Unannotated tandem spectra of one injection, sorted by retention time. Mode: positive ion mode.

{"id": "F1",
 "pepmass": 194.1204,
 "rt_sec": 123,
 "m_z": [122.0229, 135.0439, 136.0440, 146.9742, 158.9650, 164.9465, 165.0051, 170.9798, 192.1348, 194.1186],
 "intensity": [9, 22, 7, 6, 10, 8, 7, 10, 14, 100]}

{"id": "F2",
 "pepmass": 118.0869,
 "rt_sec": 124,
 "m_z": [98.9749, 118.0873],
 "intensity": [4, 100]}

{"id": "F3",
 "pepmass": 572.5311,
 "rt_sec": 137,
 "m_z": [337.2075, 339.2188, 526.5078, 527.0058, 528.5074, 535.5141, 547.0164],
 "intensity": [12, 4, 100, 21, 5, 8, 4]}

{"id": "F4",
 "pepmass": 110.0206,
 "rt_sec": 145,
 "m_z": [87.0057, 87.0628, 88.0131, 93.0196, 96.0095, 99.0118],
 "intensity": [35, 19, 18, 22, 100, 56]}

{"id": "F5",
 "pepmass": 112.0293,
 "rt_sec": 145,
 "m_z": [84.0136, 93.0206, 97.0268, 99.0220, 103.0225, 106.0126, 112.0290],
 "intensity": [21, 33, 38, 19, 21, 9, 100]}

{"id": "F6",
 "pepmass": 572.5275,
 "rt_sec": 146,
 "m_z": [131.0019, 206.0146, 307.1490, 335.0737, 339.2228, 351.0139, 359.1582, 368.0083, 385.7417, 400.1180, 430.1258, 485.2550, 526.5042, 527.0002, 527.5151, 535.5144, 543.4885, 569.4958],
 "intensity": [30, 26, 13, 12, 13, 20, 10, 16, 12, 14, 14, 13, 100, 33, 15, 23, 11, 11]}

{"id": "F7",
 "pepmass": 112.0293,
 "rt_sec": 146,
 "m_z": [90.0146, 99.0189, 102.0236, 103.0229, 106.0322, 109.0189, 112.0292],
 "intensity": [7, 9, 7, 9, 7, 8, 100]}

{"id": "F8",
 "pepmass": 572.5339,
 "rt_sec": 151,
 "m_z": [149.0079, 185.0370, 232.9511, 237.9886, 273.0014, 333.1665, 339.2218, 414.1647, 416.1151, 425.4594, 451.5050, 469.2850, 490.6995, 526.5100, 527.0230, 527.9918, 528.1329, 530.6776],
 "intensity": [11, 11, 11, 11, 11, 13, 16, 12, 12, 18, 11, 11, 11, 100, 12, 11, 14, 11]}

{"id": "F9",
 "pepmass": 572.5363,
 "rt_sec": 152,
 "m_z": [204.9161, 276.9957, 277.0589, 278.0327, 306.9069, 319.9387, 338.2151, 340.2242, 380.4168, 398.8357, 421.3904, 424.4670, 480.6521, 481.1626, 517.9976, 526.5051, 527.0034, 545.9865],
 "intensity": [12, 12, 9, 10, 10, 15, 12, 10, 14, 11, 11, 11, 10, 11, 9, 100, 22, 10]}

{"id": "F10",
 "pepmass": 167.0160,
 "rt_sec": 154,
 "m_z": [84.9596, 102.9706, 120.0774, 123.0061, 125.9896, 131.0026, 137.9869, 140.9555, 144.0039, 149.9692, 151.9943, 162.0066, 163.0123, 164.9888],
 "intensity": [100, 9, 18, 9, 23, 9, 5, 10, 37, 7, 12, 19, 6, 7]}

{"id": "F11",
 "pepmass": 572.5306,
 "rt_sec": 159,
 "m_z": [112.9942, 131.0017, 178.9392, 209.0461, 230.9486, 258.1199, 319.2278, 339.2273, 358.2383, 383.1248, 407.4807, 434.0757, 442.4941, 480.7316, 526.5052, 527.0084, 539.3278, 565.9585],
 "intensity": [9, 13, 9, 9, 8, 11, 15, 9, 9, 10, 12, 10, 9, 12, 100, 24, 9, 10]}

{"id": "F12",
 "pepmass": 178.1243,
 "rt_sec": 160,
 "m_z": [85.1019, 91.0519, 112.0237, 116.9633, 131.0076, 141.0337, 159.8957, 167.0228, 175.8799, 178.1246],
 "intensity": [6, 7, 10, 9, 10, 8, 16, 11, 11, 100]}

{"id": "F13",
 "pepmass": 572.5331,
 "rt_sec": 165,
 "m_z": [131.0022, 149.0143, 165.9639, 167.0197, 241.0208, 299.9262, 308.9455, 329.1939, 329.2190, 337.2092, 421.1284, 442.4786, 453.9520, 487.9238, 507.4919, 526.5075, 527.0104, 527.0647],
 "intensity": [20, 25, 12, 15, 12, 14, 11, 15, 14, 16, 10, 14, 13, 12, 15, 100, 39, 14]}

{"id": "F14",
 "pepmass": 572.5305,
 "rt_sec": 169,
 "m_z": [149.0064, 175.0416, 178.0345, 221.0354, 239.0489, 251.0906, 319.1943, 337.2079, 339.9919, 378.4392, 428.9771, 461.3345, 461.7371, 499.1353, 526.5090, 527.0264, 535.5243, 536.0119],
 "intensity": [19, 21, 12, 9, 12, 9, 18, 17, 10, 9, 10, 9, 9, 9, 100, 13, 23, 13]}

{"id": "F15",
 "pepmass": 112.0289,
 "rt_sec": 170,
 "m_z": [84.0139, 88.0207, 93.0204, 98.0176, 99.0239, 103.0238, 106.0312, 106.9634, 108.9553, 112.0294],
 "intensity": [4, 20, 12, 9, 8, 8, 10, 7, 3, 100]}

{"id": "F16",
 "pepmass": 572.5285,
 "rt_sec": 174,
 "m_z": [112.9983, 149.0122, 167.0250, 171.0827, 249.9950, 280.0189, 302.0294, 337.2042, 345.1565, 357.2282, 417.3272, 453.4974, 468.0841, 471.5066, 511.1479, 526.5028, 527.0038, 528.4965],
 "intensity": [10, 16, 11, 11, 10, 11, 16, 20, 14, 10, 17, 10, 15, 11, 11, 100, 21, 13]}

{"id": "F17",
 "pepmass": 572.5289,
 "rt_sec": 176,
 "m_z": [175.9882, 183.9553, 237.0829, 262.9297, 269.0266, 290.1096, 340.2298, 376.9731, 397.8828, 404.4760, 410.0859, 440.8160, 481.0313, 526.5082, 527.5079, 528.5160, 534.5458, 541.0225],
 "intensity": [11, 10, 11, 9, 11, 16, 14, 11, 12, 11, 13, 11, 10, 100, 10, 17, 9, 11]}

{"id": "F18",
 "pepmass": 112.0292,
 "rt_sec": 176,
 "m_z": [76.0103, 80.0054, 88.0230, 93.0190, 93.9541, 97.0103, 97.0295, 98.0068, 99.0202, 100.0242, 107.0239, 109.0363, 110.0192, 112.0282],
 "intensity": [14, 10, 8, 45, 6, 4, 18, 8, 21, 11, 9, 7, 7, 100]}

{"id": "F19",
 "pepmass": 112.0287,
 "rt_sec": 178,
 "m_z": [84.0131, 84.8912, 93.0214, 97.0290, 99.0213, 100.0137, 100.9423, 103.0245, 112.0292],
 "intensity": [13, 12, 50, 10, 31, 13, 7, 9, 100]}

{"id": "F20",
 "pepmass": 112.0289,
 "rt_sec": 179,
 "m_z": [93.0198, 97.0281, 98.0218, 100.0321, 109.0239, 110.0175, 112.0283],
 "intensity": [33, 22, 13, 17, 18, 10, 100]}

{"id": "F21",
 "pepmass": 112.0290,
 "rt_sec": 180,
 "m_z": [84.0157, 90.0147, 93.0224, 100.0607, 112.0276],
 "intensity": [20, 8, 31, 12, 100]}

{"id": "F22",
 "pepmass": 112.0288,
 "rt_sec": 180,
 "m_z": [88.9497, 90.0131, 90.9480, 93.0201, 98.0197, 100.9891, 107.0122, 108.9593, 109.0338, 112.0289],
 "intensity": [7, 10, 7, 30, 8, 8, 19, 8, 3, 100]}

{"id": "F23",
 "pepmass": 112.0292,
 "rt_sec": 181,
 "m_z": [86.0173, 88.0227, 90.9476, 93.0182, 98.0061, 99.0180, 100.0117, 102.0386, 107.0124, 109.0427, 112.0297],
 "intensity": [3, 8, 5, 28, 8, 13, 7, 11, 6, 10, 100]}

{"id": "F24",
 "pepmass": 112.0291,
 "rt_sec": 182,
 "m_z": [84.0147, 90.9488, 93.0197, 97.0266, 98.0234, 100.0346, 100.9874, 112.0285],
 "intensity": [41, 8, 12, 15, 12, 14, 6, 100]}

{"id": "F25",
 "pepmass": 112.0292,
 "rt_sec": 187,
 "m_z": [75.0063, 93.0214, 99.0167, 110.0198, 112.0279],
 "intensity": [11, 13, 16, 10, 100]}

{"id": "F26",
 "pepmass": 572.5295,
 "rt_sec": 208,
 "m_z": [247.9278, 260.9628, 291.0951, 329.2078, 346.9977, 395.2159, 410.1992, 412.1505, 426.9678, 483.1190, 510.2861, 526.5089, 527.0160, 531.5005, 532.0048, 533.0753, 540.1694, 570.1772],
 "intensity": [7, 9, 8, 12, 10, 9, 9, 8, 7, 8, 11, 100, 20, 9, 13, 8, 10, 11]}

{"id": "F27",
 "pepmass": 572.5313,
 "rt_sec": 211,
 "m_z": [149.0108, 219.0213, 301.9395, 311.3032, 327.0838, 337.2085, 339.2184, 355.2298, 384.1005, 448.1887, 460.2162, 461.0157, 470.0840, 526.5058, 527.0080, 527.5138, 542.9887, 550.4897],
 "intensity": [20, 12, 13, 13, 16, 23, 11, 15, 12, 11, 11, 11, 13, 100, 14, 18, 13, 15]}

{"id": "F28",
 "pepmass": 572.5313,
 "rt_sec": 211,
 "m_z": [150.0937, 229.1537, 280.0139, 289.0537, 298.0256, 299.9197, 322.9289, 337.1982, 338.2099, 341.2269, 356.9764, 371.2886, 440.2175, 508.0112, 526.0552, 526.5052, 527.0207, 540.5161],
 "intensity": [12, 11, 15, 13, 13, 12, 11, 18, 12, 11, 14, 14, 14, 14, 16, 100, 49, 15]}

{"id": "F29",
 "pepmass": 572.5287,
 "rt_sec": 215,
 "m_z": [110.9728, 119.0001, 174.0963, 181.0651, 259.1135, 270.0003, 293.1782, 339.2231, 352.2621, 353.0734, 414.1592, 502.0773, 517.2004, 526.4709, 526.5103, 527.0042, 527.0688, 535.5148],
 "intensity": [6, 6, 6, 9, 7, 6, 6, 18, 6, 7, 6, 6, 7, 8, 100, 17, 8, 11]}

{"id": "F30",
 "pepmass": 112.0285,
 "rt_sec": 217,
 "m_z": [85.0124, 88.0238, 93.0218, 98.0125, 99.0208, 103.0306, 112.0283],
 "intensity": [15, 13, 11, 14, 38, 13, 100]}

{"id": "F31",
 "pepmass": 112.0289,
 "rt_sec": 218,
 "m_z": [75.0095, 84.0156, 90.0176, 92.9393, 93.0220, 93.1098, 94.0458, 99.0059, 102.0288, 108.9568, 112.0298],
 "intensity": [11, 24, 13, 12, 60, 5, 8, 15, 10, 10, 100]}

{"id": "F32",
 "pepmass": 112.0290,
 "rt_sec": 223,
 "m_z": [84.0169, 93.0209, 97.0304, 99.0211, 102.0335, 112.0293],
 "intensity": [12, 27, 15, 30, 10, 100]}

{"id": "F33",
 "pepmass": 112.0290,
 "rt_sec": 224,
 "m_z": [75.0091, 84.0136, 88.0245, 90.0138, 93.0211, 93.0590, 93.0907, 97.0260, 98.0176, 98.9732, 99.0197, 100.0321, 102.0273, 103.0248, 112.0291],
 "intensity": [7, 11, 6, 4, 27, 3, 5, 4, 5, 6, 17, 5, 5, 6, 100]}

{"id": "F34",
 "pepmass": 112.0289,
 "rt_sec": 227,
 "m_z": [88.0213, 89.0022, 93.0198, 97.0284, 98.0088, 98.9884, 99.0219, 100.8868, 106.0307, 107.0159, 110.0277, 112.0299],
 "intensity": [7, 11, 26, 9, 10, 6, 16, 4, 7, 20, 9, 100]}

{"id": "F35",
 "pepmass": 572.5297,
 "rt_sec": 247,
 "m_z": [149.0169, 169.0274, 183.0818, 208.9638, 240.9043, 302.7928, 319.9362, 337.2051, 339.2228, 433.9422, 489.1990, 491.8965, 526.5120, 527.0399, 528.0233, 528.5101, 543.5072, 565.9828],
 "intensity": [11, 19, 11, 12, 11, 15, 24, 16, 13, 14, 11, 18, 100, 18, 11, 11, 15, 20]}

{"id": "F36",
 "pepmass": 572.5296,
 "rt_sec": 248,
 "m_z": [167.0284, 234.9712, 303.1322, 319.9399, 337.2250, 338.2180, 339.2253, 339.9425, 347.0241, 353.0845, 365.2651, 380.9467, 398.7432, 526.5115, 527.0163, 527.5126, 535.5089, 539.5296],
 "intensity": [22, 11, 10, 10, 12, 24, 11, 13, 11, 19, 10, 10, 13, 100, 48, 11, 12, 11]}

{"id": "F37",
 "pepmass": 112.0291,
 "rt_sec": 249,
 "m_z": [82.9794, 83.9681, 84.0153, 93.0203, 97.0241, 97.0629, 98.0174, 99.0210, 103.0234, 110.0142, 112.0289],
 "intensity": [5, 9, 7, 26, 9, 7, 14, 31, 6, 6, 100]}

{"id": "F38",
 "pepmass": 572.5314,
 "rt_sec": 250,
 "m_z": [128.9698, 131.0045, 149.0132, 223.0493, 292.1072, 339.9371, 345.0615, 362.9350, 399.4447, 451.5066, 451.9964, 468.0565, 498.4975, 526.5079, 527.0035, 527.5066, 535.9758, 570.9245],
 "intensity": [10, 15, 12, 11, 11, 10, 12, 11, 10, 11, 12, 11, 13, 100, 23, 14, 14, 11]}

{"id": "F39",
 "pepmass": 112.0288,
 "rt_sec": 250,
 "m_z": [85.0010, 85.0864, 88.0191, 89.0018, 93.0206, 97.0287, 98.0253, 99.0238, 107.0248, 109.0215, 112.0290],
 "intensity": [11, 5, 17, 12, 18, 15, 9, 20, 11, 11, 100]}

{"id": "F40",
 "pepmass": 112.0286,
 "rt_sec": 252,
 "m_z": [84.0148, 93.0212, 93.1252, 97.0275, 99.0226, 107.0258, 112.0294],
 "intensity": [20, 36, 5, 9, 19, 19, 100]}

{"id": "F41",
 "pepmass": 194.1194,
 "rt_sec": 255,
 "m_z": [85.0523, 89.0560, 112.0295, 120.0796, 135.0171, 135.0446, 144.0481, 149.0136, 150.9883, 153.1298, 164.9818, 172.9810, 174.0975, 185.0258, 194.1213],
 "intensity": [12, 9, 10, 7, 9, 43, 7, 12, 9, 7, 7, 7, 15, 11, 100]}

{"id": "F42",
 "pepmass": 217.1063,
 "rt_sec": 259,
 "m_z": [77.0035, 131.0000, 131.0542, 135.1174, 142.1392, 151.9379, 155.0527, 174.9453, 177.0056, 192.9932, 195.0050, 195.0202, 195.0421, 206.0515, 211.9964, 212.9941, 217.1049],
 "intensity": [9, 10, 7, 6, 10, 7, 7, 9, 9, 10, 8, 12, 9, 7, 6, 10, 100]}

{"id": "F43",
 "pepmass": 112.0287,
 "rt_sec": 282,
 "m_z": [81.0080, 84.0127, 91.0431, 93.0192, 97.0050, 99.0219, 103.0222, 106.0278, 107.0219, 112.0290],
 "intensity": [5, 30, 5, 43, 8, 29, 6, 10, 8, 100]}

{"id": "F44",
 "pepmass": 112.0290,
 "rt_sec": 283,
 "m_z": [75.0102, 84.0151, 88.0226, 93.0200, 97.0089, 97.0305, 98.0170, 99.0215, 106.0276, 109.0204, 112.0284],
 "intensity": [13, 9, 12, 49, 7, 9, 9, 19, 8, 9, 100]}

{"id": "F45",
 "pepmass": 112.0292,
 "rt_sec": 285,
 "m_z": [88.0129, 88.0217, 90.9453, 93.0202, 97.0309, 99.0176, 107.0141, 109.0357, 112.0298],
 "intensity": [9, 10, 8, 53, 7, 8, 7, 8, 100]}

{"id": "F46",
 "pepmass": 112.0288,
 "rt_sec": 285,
 "m_z": [84.0149, 90.9956, 93.0177, 97.0087, 99.0221, 100.0214, 106.0282, 106.9601, 107.0235, 110.0185, 112.0270],
 "intensity": [8, 7, 10, 7, 23, 10, 5, 5, 5, 5, 100]}

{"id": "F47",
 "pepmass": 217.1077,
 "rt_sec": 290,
 "m_z": [88.0779, 132.0051, 135.0816, 148.0118, 151.9364, 169.1599, 174.9323, 175.8758, 179.0879, 192.9895, 193.1443, 195.0212, 199.1295, 217.1098],
 "intensity": [8, 6, 9, 9, 7, 11, 9, 7, 11, 14, 12, 10, 5, 100]}

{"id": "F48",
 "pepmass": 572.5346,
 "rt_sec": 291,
 "m_z": [191.0274, 249.1521, 267.1432, 293.1261, 310.0072, 339.9148, 355.2107, 356.1138, 365.1109, 395.4655, 405.9312, 437.1632, 526.5051, 527.0182, 543.4362, 553.1552, 565.9282, 569.5048],
 "intensity": [10, 10, 11, 10, 8, 9, 9, 8, 10, 12, 10, 10, 100, 17, 11, 11, 9, 13]}

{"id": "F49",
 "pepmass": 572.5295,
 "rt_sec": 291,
 "m_z": [100.9894, 149.0135, 167.9996, 212.9526, 282.0096, 337.2110, 355.2211, 357.2191, 367.0151, 451.4929, 463.0912, 463.7021, 471.3905, 526.5063, 527.0040, 535.5188, 549.1657, 555.0167],
 "intensity": [8, 16, 7, 8, 8, 12, 10, 8, 8, 9, 9, 8, 11, 100, 27, 17, 12, 8]}

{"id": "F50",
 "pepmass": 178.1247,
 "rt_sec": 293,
 "m_z": [74.9284, 112.9915, 119.0497, 125.0952, 131.0010, 138.0933, 149.0126, 150.9975, 178.1250],
 "intensity": [7, 6, 14, 7, 25, 9, 14, 4, 100]}

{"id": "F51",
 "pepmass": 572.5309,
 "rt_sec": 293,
 "m_z": [86.9759, 149.0112, 185.9507, 235.1121, 244.9773, 247.9394, 300.9575, 306.9095, 310.9895, 321.9355, 375.9716, 391.1207, 485.3536, 509.2731, 526.5085, 527.0167, 535.5109, 543.4976],
 "intensity": [12, 18, 19, 14, 12, 12, 13, 14, 13, 12, 12, 13, 16, 12, 100, 22, 13, 18]}

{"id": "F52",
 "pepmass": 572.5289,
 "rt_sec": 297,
 "m_z": [131.0045, 226.9320, 245.9345, 285.9712, 295.0729, 383.0730, 412.2306, 419.0527, 425.3477, 450.8776, 459.9406, 504.1190, 526.5117, 526.7462, 527.0280, 536.0209, 547.0144, 547.5318],
 "intensity": [34, 12, 13, 15, 14, 15, 12, 17, 17, 13, 12, 12, 100, 12, 16, 12, 13, 12]}

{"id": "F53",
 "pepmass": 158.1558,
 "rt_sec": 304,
 "m_z": [112.0282, 113.9629, 117.0972, 118.0844, 119.0220, 122.0580, 125.0009, 149.0087, 158.1544],
 "intensity": [38, 8, 11, 5, 19, 8, 12, 11, 100]}

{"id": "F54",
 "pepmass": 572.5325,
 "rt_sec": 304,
 "m_z": [131.0011, 140.9872, 167.0230, 221.0502, 221.1292, 261.0756, 265.0075, 281.1075, 309.1369, 337.2013, 384.2446, 386.6666, 419.0333, 453.9005, 479.9936, 492.0624, 526.5092, 527.2949],
 "intensity": [10, 7, 9, 6, 8, 7, 7, 7, 6, 7, 8, 7, 6, 10, 8, 6, 100, 7]}

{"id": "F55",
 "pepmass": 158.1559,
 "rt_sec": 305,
 "m_z": [98.9696, 99.0187, 121.0356, 125.0042, 132.0232, 134.9871, 146.9599, 147.0300, 154.9537, 155.0272, 156.0226, 158.1563],
 "intensity": [6, 8, 11, 13, 8, 9, 7, 9, 7, 7, 9, 100]}

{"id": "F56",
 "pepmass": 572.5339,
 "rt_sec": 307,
 "m_z": [188.0006, 205.0171, 334.1154, 337.2109, 380.1589, 395.4552, 433.4889, 442.9967, 450.0868, 473.0457, 496.3150, 526.4685, 526.5116, 526.7426, 527.9140, 543.6913, 545.9610, 547.5186],
 "intensity": [14, 12, 22, 37, 11, 14, 13, 14, 11, 13, 12, 15, 100, 26, 12, 13, 17, 15]}

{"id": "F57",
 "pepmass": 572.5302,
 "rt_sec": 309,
 "m_z": [83.0211, 167.0234, 248.9978, 263.1244, 271.1874, 308.0494, 337.2108, 389.9841, 432.7023, 442.4845, 443.1382, 479.1459, 498.5098, 526.5109, 526.9712, 527.0158, 527.0565, 547.0354],
 "intensity": [12, 24, 12, 13, 11, 11, 62, 13, 11, 13, 11, 15, 15, 100, 11, 22, 13, 16]}

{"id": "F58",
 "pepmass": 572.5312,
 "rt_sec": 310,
 "m_z": [131.0016, 184.9935, 337.2020, 338.0604, 356.0175, 389.4633, 390.8650, 393.9649, 410.7537, 451.9531, 463.1583, 480.9130, 526.4316, 526.5017, 526.9457, 528.5414, 545.9404, 557.3317],
 "intensity": [19, 8, 16, 8, 11, 8, 8, 8, 8, 14, 8, 9, 8, 100, 8, 14, 9, 8]}

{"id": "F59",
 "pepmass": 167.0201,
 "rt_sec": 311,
 "m_z": [84.9596, 98.9746, 102.9682, 105.0350, 112.0290, 112.9905, 120.9822, 121.8718, 125.9843, 126.9695, 131.0295, 132.0016, 143.9967, 149.0155, 149.0963, 152.0190, 162.0048, 162.9956],
 "intensity": [41, 9, 9, 8, 11, 7, 9, 6, 30, 6, 10, 6, 100, 9, 9, 14, 11, 13]}

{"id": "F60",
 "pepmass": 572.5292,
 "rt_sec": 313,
 "m_z": [131.0022, 149.0127, 178.0940, 181.0105, 185.0306, 190.0423, 238.9586, 247.8454, 255.0761, 255.1121, 305.9955, 348.0969, 413.0416, 526.5053, 527.0043, 535.5115, 536.0044, 545.3005],
 "intensity": [22, 23, 16, 12, 17, 12, 12, 15, 15, 13, 16, 18, 12, 100, 45, 27, 16, 12]}

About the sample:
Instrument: maXis
Run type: blank
Data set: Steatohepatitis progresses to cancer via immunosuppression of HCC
